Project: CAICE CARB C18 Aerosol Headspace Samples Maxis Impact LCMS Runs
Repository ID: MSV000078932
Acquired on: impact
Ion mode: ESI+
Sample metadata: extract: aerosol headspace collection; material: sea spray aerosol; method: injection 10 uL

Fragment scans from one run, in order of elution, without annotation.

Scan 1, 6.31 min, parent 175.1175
132.069 100; 131.061 31; 145.076 16
119.058 13; 133.071 12; 146.084 5
98.973 5; 159.090 4

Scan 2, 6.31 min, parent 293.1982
291.161 100; 188.084 50; 157.057 49
137.058 49; 193.118 44; 175.120 41
167.921 39; 119.086 38; 220.103 37
249.226 37

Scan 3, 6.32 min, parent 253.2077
141.091 100; 127.076 28; 135.115 24
142.093 17; 113.059 16; 132.959 15
169.120 15; 128.078 11; 154.103 10
197.153 10

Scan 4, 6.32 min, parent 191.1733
150.091 100; 105.069 76; 133.100 74
149.082 58; 115.055 58; 107.083 54
134.063 53; 106.072 52; 189.134 50
119.085 46

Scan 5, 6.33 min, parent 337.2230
129.052 100; 292.981 96; 145.018 78
274.974 74; 193.128 72; 256.979 70
105.044 68; 163.108 67; 273.098 65
108.998 62

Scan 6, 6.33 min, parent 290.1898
157.054 100; 135.116 85; 175.067 59
139.044 53; 209.086 50; 153.128 46
227.096 45; 149.136 37; 165.057 36
109.102 35

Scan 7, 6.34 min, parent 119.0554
92.049 100; 103.026 35; 67.938 31
94.048 25

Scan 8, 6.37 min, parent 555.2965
141.114 100; 112.087 25; 456.240 23
142.113 13; 119.086 12; 415.211 11
133.066 11; 457.236 11; 468.246 9
140.103 8

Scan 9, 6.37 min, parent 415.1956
119.085 100; 135.085 11; 257.028 11
293.012 10; 241.044 10; 224.187 10
316.099 10; 131.087 9; 231.090 9
252.967 9

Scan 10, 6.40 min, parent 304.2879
212.238 100; 213.246 39; 109.062 22
162.938 18; 145.105 17; 192.979 17
277.705 16; 123.021 16; 187.968 16
92.060 15

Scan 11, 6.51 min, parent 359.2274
256.970 100; 197.082 98; 141.112 72
274.975 69; 339.374 68; 261.138 67
349.028 67; 131.085 66; 257.976 66
156.102 64

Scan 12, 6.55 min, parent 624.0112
622.029 100; 540.002 15; 477.991 9
558.016 6; 475.999 5

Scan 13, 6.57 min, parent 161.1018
132.067 100; 131.061 92; 145.075 67
146.083 37; 133.073 25; 98.976 22
70.950 21; 145.110 18; 143.054 17
119.072 16

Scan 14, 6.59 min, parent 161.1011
132.070 100; 145.076 62; 131.060 53
146.087 34; 119.056 24; 133.068 15
145.150 15; 104.993 14; 148.073 13
50.999 13

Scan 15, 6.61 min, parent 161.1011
132.069 100; 131.061 54; 133.075 26
145.078 22; 146.084 16; 104.046 10
119.064 8; 141.016 7; 104.137 7
118.152 7

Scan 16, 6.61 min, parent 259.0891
98.974 100; 131.062 61; 126.048 50
157.066 46; 232.083 45; 236.919 43
143.967 40; 107.082 38; 120.055 38
129.040 38

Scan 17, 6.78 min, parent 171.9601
132.068 100; 131.061 69; 146.085 20
145.073 20; 158.082 19; 133.080 18
80.059 14; 79.933 11; 156.094 10
119.061 9

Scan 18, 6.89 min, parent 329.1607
222.999 100; 213.008 97; 213.088 92
237.022 81; 225.010 76; 198.992 73
200.991 70; 193.092 62; 184.116 61
229.901 59

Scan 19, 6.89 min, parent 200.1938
98.974 100; 156.075 21; 116.985 21
200.196 17; 152.076 13; 176.984 12
158.987 11; 170.077 10; 115.054 10
169.103 10

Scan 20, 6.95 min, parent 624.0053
622.030 100; 540.004 17; 477.987 7
558.015 6

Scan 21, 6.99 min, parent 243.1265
98.974 100; 187.047 12; 124.983 11
131.951 11; 207.147 11; 113.042 11
226.105 11; 60.971 10; 140.002 10
202.104 10

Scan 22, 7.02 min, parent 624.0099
622.029 100; 540.009 11; 477.985 8
558.016 5; 475.997 4; 393.971 4

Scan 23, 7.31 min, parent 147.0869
132.068 100; 131.061 36; 133.071 10
119.061 9

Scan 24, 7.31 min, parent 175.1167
132.069 100; 131.060 28; 133.070 10
145.079 8; 119.061 6; 146.083 6

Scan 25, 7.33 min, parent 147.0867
132.069 100; 131.062 45; 133.072 9
119.061 8

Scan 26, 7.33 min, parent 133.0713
92.047 100; 118.054 26; 131.058 23
93.052 17; 113.904 16; 91.046 16
104.048 16; 129.148 16; 70.020 15
100.949 15

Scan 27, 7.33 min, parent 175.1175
132.068 100; 131.062 25; 145.077 11
133.068 7; 159.096 6; 119.059 5
146.082 5; 98.973 4

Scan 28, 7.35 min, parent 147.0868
132.068 100; 131.061 41; 119.060 11
133.070 10; 120.063 5

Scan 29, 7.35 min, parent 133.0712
92.049 100; 131.060 42; 118.055 33
82.972 29; 64.941 26; 55.076 24
74.915 24; 93.057 23; 120.081 17
117.948 15

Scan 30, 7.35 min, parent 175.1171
132.069 100; 131.060 35; 145.079 14
133.072 12; 119.061 8; 159.090 7
146.080 5; 92.053 4
